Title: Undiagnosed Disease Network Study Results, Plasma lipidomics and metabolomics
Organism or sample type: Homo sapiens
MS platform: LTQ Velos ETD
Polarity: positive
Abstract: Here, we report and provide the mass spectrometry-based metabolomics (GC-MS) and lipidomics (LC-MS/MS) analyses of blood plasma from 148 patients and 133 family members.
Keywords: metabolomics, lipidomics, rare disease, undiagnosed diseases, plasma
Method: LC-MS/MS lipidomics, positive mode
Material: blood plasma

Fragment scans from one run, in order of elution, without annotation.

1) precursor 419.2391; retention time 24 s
-----
(97.0698;119)
(99.1353;215)
(113.1104;108)
(115.0758;119)
(141.1504;115)
(157.1182;190)
(169.1377;84)
(290.1446;189)
(343.1994;112)
(357.0184;187)
(375.1552;191)
(385.1493;378)
(402.4281;446)
(403.2310;1000)
-----

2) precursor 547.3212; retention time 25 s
-----
(361.2239;167)
(417.2015;528)
(427.1966;270)
(448.9797;397)
(459.2221;269)
(470.3922;164)
(487.1842;412)
(489.3478;294)
(502.3673;156)
(503.3104;272)
(512.3221;403)
(528.6572;815)
(529.4007;957)
(530.2221;1000)
-----

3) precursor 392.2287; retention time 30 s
-----
(97.1361;219)
(99.0515;245)
(111.0674;100)
(113.0213;265)
(115.1382;159)
(123.0264;155)
(148.9981;115)
(157.0200;307)
(329.1945;284)
(332.1928;120)
(341.1734;125)
(357.2113;347)
(374.3076;604)
(375.1500;1000)
-----

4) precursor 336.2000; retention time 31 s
-----
(99.1256;90)
(113.1527;139)
(115.1259;96)
(123.1509;98)
(137.0861;70)
(155.0497;67)
(157.1984;132)
(248.2774;102)
(276.2804;87)
(290.1209;105)
(291.1713;78)
(300.2085;144)
(318.1743;1000)
(319.1552;494)
-----

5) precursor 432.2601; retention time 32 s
-----
(303.1602;95)
(319.2916;89)
(329.2762;81)
(335.0639;88)
(345.0503;86)
(370.3170;85)
(373.2421;97)
(387.3560;183)
(388.2526;105)
(389.2481;85)
(397.1970;152)
(398.2846;201)
(415.2277;695)
(416.2400;1000)
-----

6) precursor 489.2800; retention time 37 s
-----
(299.1706;136)
(357.1387;163)
(369.2671;136)
(391.1378;208)
(401.2462;156)
(412.3203;133)
(429.1176;269)
(431.2044;211)
(445.2369;150)
(453.4104;168)
(454.2787;228)
(471.2690;925)
(472.2859;1000)
(480.6709;620)
-----

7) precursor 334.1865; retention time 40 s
-----
(97.0571;307)
(101.0952;266)
(109.0839;145)
(113.0662;169)
(123.0953;117)
(149.1715;139)
(157.1745;129)
(167.0316;117)
(169.1321;178)
(171.0617;242)
(288.9440;107)
(299.1805;177)
(316.2263;440)
(317.2509;1000)
-----

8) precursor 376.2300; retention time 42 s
-----
(97.0583;98)
(99.0429;354)
(113.0907;93)
(115.0686;104)
(123.0804;65)
(157.0424;505)
(169.0489;82)
(246.1610;70)
(299.1172;101)
(313.1572;98)
(331.1654;136)
(341.1165;507)
(358.3532;189)
(359.1469;1000)
-----

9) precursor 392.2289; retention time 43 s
-----
(97.0381;140)
(99.0268;246)
(111.1063;95)
(113.0220;300)
(115.0336;128)
(123.0180;90)
(125.0896;99)
(157.0304;277)
(262.1413;108)
(329.0803;161)
(357.1589;293)
(374.2452;499)
(375.1514;1000)
(392.2278;367)
-----

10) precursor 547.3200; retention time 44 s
-----
(343.2132;121)
(417.2699;353)
(449.1375;217)
(459.2849;166)
(473.3069;152)
(484.3506;133)
(487.1882;346)
(489.3263;271)
(501.3622;129)
(510.9785;128)
(512.3201;502)
(528.8115;672)
(529.5022;1000)
(530.2917;693)
-----

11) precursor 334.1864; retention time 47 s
-----
(97.1222;297)
(99.1066;230)
(101.0808;305)
(109.1411;211)
(111.0872;238)
(113.1355;263)
(115.0852;272)
(149.0921;204)
(157.0849;220)
(169.0522;461)
(171.1840;270)
(299.1804;260)
(316.2419;498)
(317.1652;1000)
-----

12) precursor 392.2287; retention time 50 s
-----
(99.0434;226)
(111.0287;104)
(113.0327;229)
(115.1349;112)
(123.0789;152)
(148.9896;89)
(157.0095;243)
(171.1252;113)
(262.2054;89)
(280.1867;99)
(329.3085;172)
(357.1850;452)
(374.1892;405)
(375.2006;1000)
-----
